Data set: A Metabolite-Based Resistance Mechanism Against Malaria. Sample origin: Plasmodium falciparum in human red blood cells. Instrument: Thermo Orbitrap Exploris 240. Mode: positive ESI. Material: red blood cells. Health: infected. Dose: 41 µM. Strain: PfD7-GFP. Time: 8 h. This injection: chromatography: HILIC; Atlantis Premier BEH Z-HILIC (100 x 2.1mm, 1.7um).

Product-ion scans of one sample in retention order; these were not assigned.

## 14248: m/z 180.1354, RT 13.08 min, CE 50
61.0590 57
73.0753 100
74.0787 50
120.0840 41
180.1361 42

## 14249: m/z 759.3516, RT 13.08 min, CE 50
84.0807 100
86.0965 61
110.0711 83
115.9995 39
129.1031 52
375.9106 47
627.0208 63
700.5137 43

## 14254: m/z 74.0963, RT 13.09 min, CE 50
46.0651 11
74.0964 100

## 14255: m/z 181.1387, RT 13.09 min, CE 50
61.0589 35
74.0785 100
76.0940 4
117.1037 2
121.0873 22
135.1140 11
164.1122 5
181.1389 21

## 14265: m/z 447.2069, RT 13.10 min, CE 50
76.0103 41
97.0633 36
175.1187 100
183.8167 40
318.8863 38

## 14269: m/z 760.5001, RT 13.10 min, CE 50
85.7646 85
156.3099 86
207.8855 82
228.4194 100
250.0045 93
252.4378 86
613.6304 83

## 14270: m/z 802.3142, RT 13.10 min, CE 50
84.0807 100
110.0708 68
176.1030 57
209.1016 59
271.8468 63
297.0176 58
318.3246 65
723.2798 61

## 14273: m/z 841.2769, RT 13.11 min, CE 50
837.1821 100

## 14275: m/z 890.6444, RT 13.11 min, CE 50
553.3037 99
589.0685 100
622.9764 90

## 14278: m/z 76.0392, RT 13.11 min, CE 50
46.7368 52
69.8338 55
76.0392 100

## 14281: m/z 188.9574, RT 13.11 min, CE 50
48.5662 41
50.6622 39
96.3044 37
106.9046 100
111.9562 44
112.3150 38
115.6667 40

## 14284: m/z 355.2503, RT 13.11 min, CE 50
73.4337 77
110.5508 77
126.8543 77
147.2953 100
181.1404 89
187.6418 78
230.3731 85
353.6522 95
